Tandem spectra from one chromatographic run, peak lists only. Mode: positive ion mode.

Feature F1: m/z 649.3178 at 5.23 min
{"Mz": [649.3184, 647.3796, 647.4150, 461.2138, 407.2044, 647.3359, 646.3798, 437.2153, 646.4415, 149.0987, 409.2093, 335.2154, 335.1820, 337.2413, 461.2870, 389.2216, 249.1109, 291.1906, 423.1836, 111.0751, 329.1710, 379.2099, 486.3241, 161.0979, 328.1757, 337.1025, 399.2139, 613.3663, 227.1305, 267.1538, 204.1335, 231.1684, 421.2244, 441.1995, 639.2903, 136.1250],
 "rel_int": [100, 24, 19, 8, 7, 7, 6, 5, 5, 4, 4, 4, 4, 4, 4, 4, 4, 4, 3, 3, 3, 3, 3, 3, 3, 3, 3, 3, 3, 3, 3, 3, 3, 3, 3, 3]}

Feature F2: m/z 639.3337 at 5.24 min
{"Mz": [639.3386, 637.3252, 451.2286, 637.3990, 636.3401, 337.1050, 437.2151, 183.1749, 189.1163, 636.3885, 325.1907, 335.2380, 379.2641, 121.1006, 126.1014, 173.0173, 263.1180, 605.4091, 169.1046, 193.1259, 359.1729, 171.1026, 618.2549, 623.4242, 244.1141, 309.1796, 357.1512, 125.0982, 619.3655, 630.6928, 247.1404, 427.2334, 305.1045, 463.2286, 106.0728, 155.0777],
 "rel_int": [100, 19, 12, 11, 9, 9, 6, 6, 6, 5, 5, 5, 5, 5, 4, 4, 4, 4, 4, 4, 4, 4, 4, 4, 4, 4, 4, 3, 3, 3, 3, 3, 3, 3, 3, 3]}

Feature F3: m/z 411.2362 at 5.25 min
{"Mz": [411.2332, 405.1656, 155.1085, 133.0993, 199.1559, 223.1264, 393.3575, 119.0888, 409.2802, 297.0167, 205.1192, 311.1780, 201.1629, 409.0918, 374.3290, 409.2209, 369.2454, 225.0868, 247.0426, 336.1709, 95.0863, 217.1763, 247.0885, 267.1567, 275.1590, 214.1249, 217.1220, 271.2218, 289.0547, 137.0489, 191.1050, 209.0465, 238.2290, 299.1155, 164.9689, 195.1460],
 "rel_int": [100, 20, 10, 10, 8, 8, 8, 8, 8, 8, 7, 7, 7, 7, 7, 7, 6, 6, 6, 6, 6, 6, 6, 6, 6, 5, 5, 5, 5, 5, 5, 5, 5, 5, 5, 5]}

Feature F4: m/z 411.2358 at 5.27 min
{"Mz": [411.2395, 405.1675, 201.1542, 146.0677, 383.3255, 409.2112, 409.2606, 149.0578, 362.9930, 167.1360, 97.0305, 167.1099, 207.1625, 154.0943, 143.1105, 157.0955, 99.0432, 155.0940, 199.1520, 314.7034, 379.3342, 409.1357, 113.1009, 137.1327, 250.1712, 291.2189, 299.1550, 359.2540, 121.1004, 133.0773, 282.1813, 301.1020, 377.2503, 407.1422, 84.9539, 99.1145],
 "rel_int": [100, 15, 14, 8, 7, 7, 6, 6, 6, 6, 6, 6, 6, 5, 5, 5, 5, 5, 5, 5, 5, 5, 5, 5, 5, 5, 5, 5, 5, 5, 5, 5, 5, 5, 4, 4]}

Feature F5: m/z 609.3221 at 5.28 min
{"Mz": [607.3071, 609.3262, 606.3988, 426.3260, 444.3409, 607.3849, 427.3603, 154.0863, 606.3304, 435.2349, 419.2013, 227.1300, 399.2423, 427.3171, 326.1492, 183.1118, 239.1316, 226.1577, 193.1166, 193.1578, 378.9226, 605.4301, 275.1537, 295.1733, 371.2155, 422.2166, 437.2092, 209.1440, 577.3267, 607.4368, 367.6959, 119.0830, 201.1299, 438.2471, 87.0397, 367.2150],
 "rel_int": [100, 79, 35, 33, 21, 21, 20, 18, 16, 13, 12, 12, 11, 11, 10, 10, 10, 10, 9, 9, 9, 8, 8, 8, 8, 8, 8, 8, 8, 8, 7, 7, 7, 7, 7, 7]}

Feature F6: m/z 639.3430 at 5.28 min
{"Mz": [639.3403, 637.3388, 151.1129, 636.3897, 636.3325, 637.3925, 399.2325, 437.2122, 335.2218, 462.2667, 155.1091, 199.1465, 291.1642, 125.1042, 631.3880, 399.3488, 410.2761, 601.3857, 172.0589, 427.3077, 283.1526, 451.2194, 199.1755, 263.2447, 332.2204, 213.0504, 324.1913, 368.2418, 521.2020, 199.1126, 461.3671, 625.2675, 293.1741, 157.0956, 240.1307, 95.0504],
 "rel_int": [100, 33, 16, 15, 13, 11, 11, 10, 10, 9, 9, 9, 8, 8, 8, 7, 7, 7, 7, 7, 7, 7, 7, 7, 7, 7, 7, 7, 7, 6, 6, 6, 6, 6, 6, 6]}

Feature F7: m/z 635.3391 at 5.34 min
{"Mz": [635.3387, 633.3616, 249.1116, 633.4240, 632.3458, 317.2070, 331.1849, 319.2310, 447.2331, 443.2462, 227.1245, 449.2416, 283.1683, 309.2047, 619.2627, 335.1776, 417.2180, 475.2365, 127.0759, 409.2208, 431.2796, 511.2188, 577.2966, 631.3032, 167.0700, 241.1519, 263.0737, 264.1761, 559.3682, 164.0415, 183.0819, 371.2377, 405.1669, 439.2347, 611.3226, 632.4064],
 "rel_int": [100, 19, 10, 10, 9, 9, 7, 6, 6, 6, 6, 5, 5, 5, 5, 4, 4, 4, 4, 4, 4, 4, 4, 4, 4, 4, 4, 4, 4, 4, 4, 4, 4, 4, 4, 4]}

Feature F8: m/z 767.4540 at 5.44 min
{"Mz": [767.4533, 765.4264, 764.4613, 511.3358, 765.4959, 580.3583, 763.4606, 227.1286, 353.2345, 763.3829, 579.3358, 176.0806, 395.1704, 150.1008, 189.1098, 748.4341, 511.3910, 747.4370, 304.2026, 501.2105, 729.4959, 576.3462, 222.1732, 161.0998, 81.0718, 311.2022, 121.1056, 172.1021, 577.3185, 274.1502, 364.8002, 411.2367, 596.3486, 746.4058, 130.0740, 166.0976],
 "rel_int": [100, 28, 10, 8, 8, 7, 7, 6, 6, 6, 6, 6, 6, 5, 5, 5, 5, 5, 4, 4, 4, 4, 4, 4, 4, 4, 4, 4, 4, 3, 3, 3, 3, 3, 3, 3]}

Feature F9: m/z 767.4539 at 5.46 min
{"Mz": [767.4510, 765.3961, 765.4446, 211.0958, 764.5353, 227.1312, 437.2256, 351.2209, 579.3254, 359.1699, 763.4117, 764.4705, 579.3558, 749.4459, 511.3187, 257.1897, 133.0975, 159.1173, 581.2990, 628.8613, 764.3622, 189.1142, 277.1779, 241.0830, 302.1827, 155.0783, 215.1363, 354.2933, 395.2048, 125.0947, 546.3080, 151.1084, 367.2454, 753.9046, 279.2046, 363.1817],
 "rel_int": [100, 17, 16, 10, 9, 8, 7, 6, 6, 6, 6, 6, 5, 5, 5, 5, 4, 4, 4, 4, 4, 4, 4, 4, 4, 4, 4, 4, 4, 3, 3, 3, 3, 3, 3, 3]}

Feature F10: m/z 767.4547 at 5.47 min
{"Mz": [767.4582, 765.4348, 579.3463, 764.5293, 580.3557, 764.4225, 519.2977, 363.7097, 227.1271, 581.3471, 303.1121, 471.2865, 765.3519, 765.5173, 371.1366, 89.0562, 111.0374, 353.2424, 511.3074, 701.3138, 249.9750, 291.0899, 763.4722, 232.1285, 256.1006, 278.0151, 489.2493, 750.4205, 277.1150, 425.2235, 497.2563, 732.3937, 155.0774, 164.0992, 184.1024, 228.1252],
 "rel_int": [100, 25, 10, 8, 8, 7, 5, 5, 5, 5, 5, 5, 4, 4, 4, 4, 4, 4, 4, 4, 4, 4, 4, 4, 4, 4, 4, 4, 4, 4, 4, 4, 3, 3, 3, 3]}

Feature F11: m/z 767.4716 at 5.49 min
{"Mz": [767.4622, 765.4465, 765.3840, 764.4289, 579.3429, 764.3929, 765.5306, 521.3633, 213.1081, 550.2682, 403.2009, 391.2584, 335.2184, 416.2293, 171.1042, 437.2058, 463.2186, 763.3857, 351.2120, 399.2058, 453.3731, 707.4471, 407.2021, 731.4163, 203.0644, 394.2424, 417.1522, 316.2047, 343.1958, 428.7668, 573.3262, 747.4580, 251.1504, 267.1609, 338.1991, 365.1925],
 "rel_int": [100, 44, 19, 17, 11, 10, 9, 8, 7, 7, 7, 6, 6, 6, 6, 6, 6, 6, 5, 5, 5, 5, 5, 5, 5, 5, 5, 5, 5, 5, 5, 5, 5, 5, 5, 5]}

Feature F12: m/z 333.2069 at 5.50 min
{"Mz": [333.2028, 227.1940, 95.0922, 331.1982, 89.0564, 138.0620, 237.8809, 193.1500, 315.1862, 105.0608, 137.1301, 144.9800, 187.1146, 188.1122, 158.9940, 210.1404, 239.1105, 107.0842, 153.0314, 305.2067, 112.0159, 173.0884, 251.0781, 263.0871, 297.2320, 160.1334, 291.2074, 118.0593, 271.2087, 181.1021, 169.1135, 207.0428, 287.2109],
 "rel_int": [100, 16, 14, 12, 11, 10, 10, 9, 9, 9, 9, 9, 8, 8, 8, 8, 8, 7, 7, 7, 7, 7, 7, 7, 7, 6, 6, 6, 6, 5, 5, 5, 5]}

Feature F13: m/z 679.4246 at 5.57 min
{"Mz": [677.3535, 329.1978, 677.4390, 167.1079, 491.3194, 643.4167, 519.3309, 227.1319, 159.1025, 133.1063, 665.6738, 492.3054, 676.3685, 447.2356, 489.3238, 581.3822, 195.1019, 150.0645, 351.2109, 207.1455, 340.2158, 392.2122, 476.2951, 515.3380, 655.3727, 327.2137, 423.2944, 439.2699, 560.3481, 199.1170, 253.1576, 309.1758, 467.2371, 347.1798, 372.2492, 409.2200],
 "rel_int": [100, 28, 27, 23, 21, 19, 18, 17, 13, 13, 13, 12, 12, 12, 12, 12, 12, 11, 11, 11, 11, 11, 11, 11, 11, 10, 10, 10, 10, 10, 10, 10, 10, 10, 10, 10]}

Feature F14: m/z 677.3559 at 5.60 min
{"Mz": [675.3895, 135.1167, 349.1869, 639.4343, 674.3380, 663.3723, 191.1422, 368.2003, 97.0657, 493.2705, 639.3823, 427.3049, 429.2435, 674.4655, 351.1346, 415.2300, 402.2042, 595.9857, 87.0422, 501.3144, 602.3915, 655.3877, 673.4460, 373.6927, 641.4128, 187.1147, 124.0407, 132.9001, 319.1031, 407.2672, 409.2355, 203.1166, 227.1355, 335.2165, 492.2635, 499.7292],
 "rel_int": [100, 51, 46, 43, 36, 35, 34, 34, 31, 29, 29, 28, 27, 25, 24, 24, 24, 24, 23, 23, 23, 23, 23, 22, 22, 21, 20, 20, 20, 20, 20, 20, 20, 20, 20, 20]}

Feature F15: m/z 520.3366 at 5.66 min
{"Mz": [184.0741, 520.3345, 517.3239, 518.3162, 117.0931, 517.3637, 227.1286, 518.2564, 166.0667, 301.1847, 375.2005, 361.2510, 277.2043, 283.1493, 450.2856, 467.2017, 83.0863, 207.0858, 247.0869, 260.1366, 89.0570, 129.0981, 207.1312, 444.2307, 481.3469, 86.0997, 153.0847, 290.9659, 313.1057, 124.9947, 317.2103, 183.1143, 479.2099, 501.3675, 113.0875, 145.0884],
 "rel_int": [100, 49, 18, 16, 14, 14, 12, 11, 10, 10, 9, 9, 8, 8, 8, 8, 8, 8, 8, 8, 7, 7, 7, 7, 7, 7, 7, 7, 7, 7, 7, 6, 6, 6, 6, 6]}

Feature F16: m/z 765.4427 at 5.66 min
{"Mz": [765.4413, 763.3873, 763.4491, 415.2364, 437.2147, 731.4359, 247.1709, 461.2445, 727.3951, 762.4291, 227.1330, 453.2649, 507.3076, 761.4021, 141.0893, 357.1481, 599.8840, 611.2839, 191.0778, 293.2190, 477.2516, 391.2435, 465.3010, 669.3798, 227.2059, 425.2323, 486.6551, 151.1183, 304.1971, 577.3376, 581.2739, 294.2166, 499.3011, 304.1555, 744.4399, 386.1855],
 "rel_int": [100, 31, 28, 13, 13, 13, 13, 13, 12, 12, 11, 11, 11, 10, 10, 10, 10, 10, 10, 10, 10, 9, 9, 9, 9, 9, 9, 9, 9, 9, 9, 9, 9, 8, 8, 8]}

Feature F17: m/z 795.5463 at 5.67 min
{"Mz": [795.5485, 793.4463, 437.2203, 589.3362, 193.1215, 602.4135, 791.4836, 731.3287, 749.3428, 419.1852, 479.2583, 251.1978, 705.3671, 778.4886, 220.1302, 265.1922, 339.1040, 226.8359, 339.1589, 433.3128, 467.2085, 555.2248, 201.0920, 231.1449, 311.2217, 630.6155, 183.0991, 219.0985, 235.0911, 559.1394, 745.4036, 792.4752, 339.1904, 425.2617, 486.2311, 791.4025],
 "rel_int": [100, 29, 19, 15, 14, 14, 14, 14, 13, 13, 12, 12, 12, 11, 11, 11, 11, 10, 10, 10, 10, 10, 10, 10, 10, 10, 10, 10, 10, 10, 10, 10, 9, 9, 9, 9]}

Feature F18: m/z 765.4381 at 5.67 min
{"Mz": [765.4402, 763.4232, 437.2146, 227.1982, 423.2021, 301.1821, 597.9405, 245.1454, 469.3546, 762.4214, 577.3303, 309.2078, 107.0879, 577.3637, 421.2395, 476.2106, 553.3611, 433.2903, 443.3080, 743.5174, 157.0634, 209.1209, 353.2313, 135.1005, 439.2750, 757.4615, 165.0882, 178.0958, 352.2311, 379.2650, 415.2562, 441.3720, 519.3576, 647.4362, 747.4441, 746.4109],
 "rel_int": [100, 60, 16, 14, 11, 9, 9, 9, 8, 8, 8, 8, 8, 8, 7, 7, 7, 7, 7, 7, 7, 7, 7, 7, 7, 7, 6, 6, 6, 6, 6, 6, 6, 6, 6, 6]}

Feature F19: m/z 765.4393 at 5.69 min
{"Mz": [765.4395, 763.4388, 762.4141, 761.4516, 717.3759, 763.3807, 412.2142, 415.2263, 265.1452, 350.9013, 719.7038, 400.2406, 127.0446, 137.0950, 208.0813, 317.1443, 655.8129, 351.2173, 413.2370, 433.2511, 547.3326, 227.1230, 699.8760, 763.5222, 183.1809, 458.2468, 610.2078, 611.3106, 198.9430, 437.2332, 441.3193, 459.2051, 481.3181, 135.1117, 230.1362, 287.1543],
 "rel_int": [100, 32, 14, 14, 10, 9, 8, 8, 8, 8, 8, 7, 7, 7, 7, 7, 7, 7, 7, 7, 7, 7, 7, 7, 6, 6, 6, 6, 6, 6, 6, 6, 6, 6, 6, 6]}

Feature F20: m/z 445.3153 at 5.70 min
{"Mz": [445.3133, 419.1764, 401.1641, 333.0956, 202.9667, 443.3392, 420.1848, 220.9737, 443.2620, 315.0855, 442.1953, 437.2119, 326.3093, 99.1186, 421.1692, 189.1213, 401.6762, 206.9644, 383.1611, 133.0978, 117.0686, 197.1340, 329.2251, 228.1332, 360.6938, 166.0798, 409.3077, 210.1987, 81.0682, 213.2250, 163.1085, 278.0103, 373.7136, 425.3566, 426.3155, 175.1230],
 "rel_int": [100, 21, 8, 8, 6, 6, 5, 5, 4, 4, 4, 4, 4, 3, 3, 3, 3, 3, 3, 3, 2, 2, 2, 2, 2, 2, 2, 2, 2, 2, 2, 2, 2, 2, 2, 2]}

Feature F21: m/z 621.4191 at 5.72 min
{"Mz": [621.4194, 540.0063, 558.0179, 393.9733, 475.9941, 245.9365, 477.9875, 288.9294, 289.9419, 247.9341, 287.9469, 309.9505, 246.9215, 455.9887, 619.3095, 331.9567, 349.9638, 290.9232, 413.9748, 619.3722, 274.9336, 243.9395, 373.9669, 457.9813, 212.9156, 269.9365, 267.9390, 244.9261, 311.9468, 329.9604, 333.9531, 619.4366, 391.9766, 125.9915, 415.9664, 540.9993],
 "rel_int": [100, 31, 15, 14, 12, 11, 11, 9, 7, 7, 7, 7, 7, 7, 7, 6, 6, 6, 6, 6, 5, 5, 5, 5, 4, 4, 4, 4, 4, 4, 4, 4, 4, 4, 3, 3]}

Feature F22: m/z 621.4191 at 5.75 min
{"Mz": [621.4177, 540.0035, 477.9923, 475.9928, 558.0159, 245.9369, 331.9530, 212.9163, 619.3148, 393.9709, 455.9877, 289.9419, 247.9330, 269.9364, 287.9433, 413.9762, 311.9531, 541.0041, 267.9434, 288.9269, 246.9252, 415.9714, 329.9628, 395.9670, 333.9470, 243.9413, 248.9174, 618.3589, 457.9828, 352.9438, 456.9892, 351.9698, 266.9226, 263.9464, 274.9274, 391.9752],
 "rel_int": [100, 20, 10, 9, 9, 7, 6, 6, 6, 6, 5, 5, 5, 4, 4, 4, 4, 4, 4, 3, 3, 3, 3, 3, 3, 3, 3, 2, 2, 2, 2, 2, 2, 2, 2, 2]}

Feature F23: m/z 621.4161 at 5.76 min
{"Mz": [621.4194, 540.0079, 558.0186, 477.9933, 619.3151, 455.9887, 393.9708, 331.9560, 245.9349, 289.9484, 267.9400, 243.9427, 285.9467, 287.9441, 413.9722, 475.9936, 415.9664, 333.9459, 353.9537, 541.0085, 292.9298, 309.9514, 457.9908, 290.9265, 349.9677, 246.9207, 268.9866, 204.9729, 247.9331, 351.9548, 227.9266, 329.9594, 270.9172, 206.9709, 391.9767, 254.9238],
 "rel_int": [100, 26, 9, 8, 8, 8, 6, 6, 5, 5, 5, 4, 4, 4, 4, 4, 4, 4, 3, 3, 3, 3, 3, 3, 3, 3, 3, 3, 3, 3, 3, 3, 2, 2, 2, 2]}

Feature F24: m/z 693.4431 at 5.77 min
{"Mz": [693.4405, 691.4588, 691.3940, 371.1555, 184.0734, 223.1292, 199.0749, 690.4459, 689.4374, 191.1516, 691.3269, 675.4534, 345.2503, 175.0739, 139.0930, 277.2213, 304.2018, 521.3420, 690.3917, 165.0841, 325.2658, 381.2130, 659.4202, 425.6911, 323.1900, 361.1921, 363.2492, 493.2849, 536.3376, 641.1752, 677.4238, 155.1027, 201.1631, 229.1363, 242.1121, 388.2384],
 "rel_int": [100, 10, 6, 5, 5, 4, 3, 3, 3, 3, 3, 2, 2, 2, 2, 2, 2, 2, 2, 2, 2, 2, 2, 2, 2, 2, 2, 2, 2, 2, 2, 2, 2, 2, 2, 2]}

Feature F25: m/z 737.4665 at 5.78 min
{"Mz": [737.4658, 735.4026, 735.4651, 733.4601, 97.0991, 467.2011, 494.2502, 365.1918, 351.2129, 306.0555, 558.3192, 285.1503, 579.2967, 385.2676, 526.6451, 535.7029, 272.2042, 375.0395, 547.3256, 734.2625, 151.0702, 419.2710, 579.3461, 507.2723, 734.3716, 734.4278, 549.3358, 616.3648, 663.2582, 692.4149, 699.3931, 720.3911, 147.1226, 182.1048, 207.0544, 247.1313],
 "rel_int": [100, 11, 6, 4, 4, 3, 3, 3, 3, 2, 2, 2, 2, 2, 2, 2, 2, 2, 2, 2, 2, 2, 2, 2, 2, 2, 2, 2, 2, 2, 2, 2, 2, 2, 2, 2]}

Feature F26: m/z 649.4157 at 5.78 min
{"Mz": [649.4140, 647.3444, 647.4337, 646.4137, 441.3054, 129.0628, 315.2081, 337.1935, 345.2041, 352.2316, 195.1015, 201.0880, 280.1531, 459.3166, 589.3649, 275.1508, 175.0698, 190.1252, 385.2348, 646.3482, 646.4592, 595.3768, 167.0959, 190.1804, 257.1080, 309.2633, 361.1754, 196.0806, 327.1534, 451.2583, 477.2655, 487.2157, 351.2218, 435.2304, 137.0988, 153.1261],
 "rel_int": [100, 21, 15, 9, 5, 3, 3, 3, 3, 3, 3, 3, 3, 3, 2, 2, 2, 2, 2, 2, 2, 2, 2, 2, 2, 2, 2, 2, 2, 2, 2, 2, 2, 2, 2, 2]}

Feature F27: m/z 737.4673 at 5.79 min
{"Mz": [737.4645, 735.4930, 735.4034, 537.2813, 734.4672, 339.1486, 483.3686, 354.1974, 395.2501, 445.2811, 621.3779, 221.1099, 145.0828, 201.1629, 153.0838, 89.0542, 149.1038, 188.1543, 260.0832, 437.1858, 665.3824, 227.1387, 699.4672, 734.7355, 125.0978, 579.7554, 209.1622, 523.3301, 539.3751, 623.4158, 121.0993, 168.0780, 319.1836, 167.1091, 189.0724, 227.1988],
 "rel_int": [100, 10, 7, 4, 3, 3, 3, 2, 2, 2, 2, 2, 2, 2, 2, 2, 2, 2, 2, 2, 2, 2, 2, 2, 2, 2, 1, 1, 1, 1, 1, 1, 1, 1, 1, 1]}

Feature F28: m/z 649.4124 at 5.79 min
{"Mz": [649.4141, 647.3437, 647.4388, 647.3892, 449.2369, 646.4285, 432.1480, 383.2461, 629.3550, 337.1724, 611.3657, 171.1166, 466.3381, 367.2731, 185.1400, 168.1317, 221.1450, 249.1146, 611.4067, 646.2847, 227.1357, 327.3235, 121.0631, 227.0637, 125.0928, 133.0917, 179.0665, 317.1791, 407.2861, 533.3620, 273.2245, 409.2403, 519.2547, 337.1367, 628.4214, 89.0607],
 "rel_int": [100, 23, 14, 8, 4, 3, 3, 3, 3, 3, 3, 2, 2, 2, 2, 2, 2, 2, 2, 2, 2, 2, 2, 2, 2, 2, 2, 2, 2, 2, 2, 2, 2, 2, 2, 2]}

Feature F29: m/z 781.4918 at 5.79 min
{"Mz": [781.4951, 779.4274, 777.4705, 777.5346, 779.5249, 777.4531, 133.1015, 778.4548, 581.3078, 387.2135, 371.2431, 761.4967, 457.1885, 400.6951, 639.3428, 497.3014, 737.4050, 228.1381, 279.1707, 582.3368, 625.2784, 778.3905, 437.2166, 225.0775, 464.2029, 591.3361, 701.3726, 767.4052, 175.0285, 768.4919, 769.9059, 107.0862, 173.1571, 310.3303, 316.3017, 367.1937],
 "rel_int": [100, 9, 4, 4, 3, 3, 2, 2, 2, 2, 2, 2, 2, 2, 2, 2, 2, 2, 2, 2, 2, 2, 2, 2, 2, 2, 2, 2, 2, 2, 2, 1, 1, 1, 1, 1]}

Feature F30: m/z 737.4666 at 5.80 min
{"Mz": [737.4653, 735.4273, 734.3976, 734.4537, 537.2810, 185.1259, 329.1875, 193.1205, 521.3462, 723.4429, 377.2317, 481.1711, 227.1250, 733.4355, 269.1823, 349.1829, 644.5078, 189.1131, 467.1992, 565.2975, 718.8349, 399.2337, 519.3340, 181.0930, 384.2336, 421.2455, 366.7226, 435.2298, 468.2048, 528.2711, 529.2922, 545.3336, 573.7091, 113.0748, 163.1381, 298.1786],
 "rel_int": [100, 8, 4, 4, 3, 2, 2, 2, 2, 2, 1, 1, 1, 1, 1, 1, 1, 1, 1, 1, 1, 1, 1, 1, 1, 1, 1, 1, 1, 1, 1, 1, 1, 1, 1, 1]}

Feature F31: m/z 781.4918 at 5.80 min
{"Mz": [781.4921, 779.4280, 777.4524, 329.2015, 777.5480, 778.4946, 778.4393, 779.5385, 125.0930, 448.2147, 301.1777, 349.2256, 449.1914, 486.3315, 581.3235, 765.5026, 387.2335, 268.1998, 621.3759, 463.2567, 467.2091, 572.2815, 307.1579, 339.1613, 190.1183, 289.1819, 305.1796, 556.3046, 86.0881, 184.0723, 240.1989, 413.2043, 415.1667, 140.0737, 269.1788, 625.3116],
 "rel_int": [100, 9, 5, 3, 3, 3, 2, 2, 2, 2, 2, 2, 2, 2, 2, 2, 2, 2, 2, 2, 2, 2, 2, 2, 1, 1, 1, 1, 1, 1, 1, 1, 1, 1, 1, 1]}

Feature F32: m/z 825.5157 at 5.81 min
{"Mz": [825.5179, 823.4611, 821.5444, 227.1278, 822.5081, 437.2550, 823.5560, 115.0747, 228.2059, 139.0741, 228.1405, 227.0593, 333.1628, 546.2808, 169.1025, 821.4694, 177.1153, 349.1997, 388.2646, 410.2546, 733.3994, 365.1638, 192.0649, 227.1963, 413.1598, 777.9777, 385.1648, 571.3552, 267.2022, 311.0539, 483.2194, 503.2678, 303.1257, 622.3473, 625.3303, 651.3314],
 "rel_int": [100, 5, 4, 4, 3, 3, 3, 3, 3, 2, 2, 2, 2, 2, 2, 2, 2, 2, 2, 2, 2, 2, 2, 2, 2, 2, 2, 2, 2, 2, 2, 2, 1, 1, 1, 1]}

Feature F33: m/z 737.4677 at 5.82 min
{"Mz": [737.4654, 735.4327, 734.4630, 537.2853, 735.4852, 721.4589, 734.4110, 283.1020, 426.3546, 649.3896, 735.3508, 315.1702, 275.1660, 143.1103, 332.2988, 436.4120, 535.3213, 567.3545, 717.4164, 734.5520, 332.6747, 509.2745, 545.8687, 580.3536, 190.1352, 227.1441, 311.1015, 492.3469, 701.4622, 733.3834, 287.1476, 448.3123, 452.3334, 699.3611, 127.0736, 377.2125],
 "rel_int": [100, 6, 3, 2, 2, 2, 2, 1, 1, 1, 1, 1, 1, 1, 1, 1, 1, 1, 1, 1, 1, 1, 1, 1, 1, 1, 1, 1, 1, 1, 1, 1, 1, 1, 1, 1]}

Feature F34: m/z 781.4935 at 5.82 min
{"Mz": [781.4921, 779.4527, 779.5112, 581.3100, 777.4154, 777.4545, 437.2091, 762.3987, 778.4371, 360.2194, 553.2105, 361.1642, 437.1768, 465.2929, 228.2034, 297.1361, 399.2000, 208.1397, 277.1145, 145.0840, 235.1710, 283.1762, 451.2528, 509.3359, 580.1688, 606.3141, 647.4531, 206.1338, 309.1978, 508.2943, 681.3776, 743.5629, 761.4998, 249.1589, 357.2678, 283.0974],
 "rel_int": [100, 6, 5, 3, 3, 3, 2, 2, 2, 2, 2, 2, 2, 2, 2, 2, 1, 1, 1, 1, 1, 1, 1, 1, 1, 1, 1, 1, 1, 1, 1, 1, 1, 1, 1, 1]}

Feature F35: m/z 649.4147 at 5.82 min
{"Mz": [649.4153, 647.3505, 646.4130, 647.4196, 589.3896, 489.2945, 240.2352, 363.2042, 647.1805, 159.0939, 516.2946, 343.2051, 503.2939, 644.8951, 180.1425, 291.1935, 411.2923, 378.2673, 646.3351, 153.1076, 235.1698, 377.2228, 431.2060, 528.7376, 178.1152, 477.2904, 571.3589, 105.0746, 141.1278, 193.1190, 513.8226, 337.2121, 459.2327, 515.8446, 575.1580, 261.1763],
 "rel_int": [100, 7, 7, 5, 3, 3, 2, 2, 2, 2, 2, 2, 2, 2, 2, 2, 2, 2, 2, 2, 2, 2, 2, 2, 2, 2, 2, 2, 2, 2, 2, 2, 2, 2, 2, 1]}

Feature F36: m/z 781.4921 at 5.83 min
{"Mz": [781.4929, 779.4384, 779.4819, 778.4140, 778.4890, 777.4465, 581.3110, 348.1755, 589.3017, 85.0747, 777.5381, 554.2458, 293.1395, 417.2701, 469.2506, 667.4509, 371.2654, 411.7275, 511.3412, 701.4907, 440.3126, 672.4915, 535.3431, 576.3704, 705.3587, 766.4937, 779.3582, 147.1172, 276.1963, 362.1977, 378.2484, 387.7797, 395.2371, 447.2184, 475.2430, 521.4016],
 "rel_int": [100, 6, 6, 2, 2, 2, 2, 2, 1, 1, 1, 1, 1, 1, 1, 1, 1, 1, 1, 1, 1, 1, 1, 1, 1, 1, 1, 1, 1, 1, 1, 1, 1, 1, 1, 1]}

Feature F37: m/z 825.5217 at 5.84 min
{"Mz": [825.5185, 821.4531, 823.5346, 245.1376, 184.0757, 823.4429, 227.2032, 822.4494, 145.0978, 419.7274, 597.3381, 528.1762, 822.5081, 609.3181, 645.3132, 785.2795, 323.1167, 439.2927, 228.1269, 433.1758, 678.4084, 133.0902, 183.0843, 822.5738, 178.1144, 377.7206, 489.1825, 495.3887, 182.1154, 387.2315, 487.2651, 531.3517, 625.3428, 639.3859, 821.5453, 133.0663],
 "rel_int": [100, 4, 4, 4, 3, 3, 3, 3, 2, 2, 2, 2, 2, 2, 2, 2, 2, 2, 2, 2, 2, 2, 2, 2, 2, 2, 2, 2, 1, 1, 1, 1, 1, 1, 1, 1]}

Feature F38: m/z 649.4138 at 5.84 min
{"Mz": [649.4134, 647.4017, 647.4202, 646.3994, 646.3656, 191.1097, 183.1879, 223.1419, 629.4217, 351.2011, 254.1134, 645.4205, 405.3017, 534.6600, 527.7303, 320.2245, 630.3864, 151.1112, 95.0476, 128.0610, 311.1833, 385.2187, 452.3298, 485.3282, 589.3556, 613.4403, 83.0865, 121.1021, 356.0861, 461.2737, 226.1044, 245.1066, 367.2778, 567.3982, 646.8845, 133.0723],
 "rel_int": [100, 10, 9, 3, 3, 2, 2, 2, 2, 2, 2, 1, 1, 1, 1, 1, 1, 1, 1, 1, 1, 1, 1, 1, 1, 1, 1, 1, 1, 1, 1, 1, 1, 1, 1, 1]}

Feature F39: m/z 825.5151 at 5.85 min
{"Mz": [825.5178, 823.5403, 823.4469, 821.4823, 227.2012, 625.3414, 822.4951, 149.1008, 623.3839, 585.3444, 821.4310, 822.4645, 115.0576, 185.1535, 451.3578, 499.3040, 577.3294, 161.0981, 219.2247, 275.2086, 449.2600, 473.2258, 569.3394, 233.1514, 271.1955, 475.2257, 151.0768, 177.1255, 203.1413, 251.1478, 353.2016, 370.2831, 468.2371, 511.3163, 199.0418, 261.0574],
 "rel_int": [100, 6, 6, 5, 4, 3, 3, 3, 3, 2, 2, 2, 2, 2, 2, 2, 2, 2, 2, 2, 2, 2, 2, 2, 2, 2, 2, 2, 2, 2, 2, 2, 2, 2, 2, 2]}

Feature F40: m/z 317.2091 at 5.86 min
{"Mz": [317.2056, 315.2062, 160.0802, 315.1747, 138.1369, 255.2323, 264.0849, 99.0729, 173.0943, 187.1466, 203.1396, 271.1995, 95.0845, 225.0721, 277.2037, 189.0933, 199.1063, 275.2415, 282.2528, 149.0591, 280.2400, 315.2493, 221.2255, 281.2112, 253.2559, 263.2435],
 "rel_int": [100, 21, 16, 13, 9, 8, 8, 7, 7, 7, 7, 7, 7, 7, 7, 7, 7, 7, 7, 6, 6, 6, 6, 6, 5, 5]}
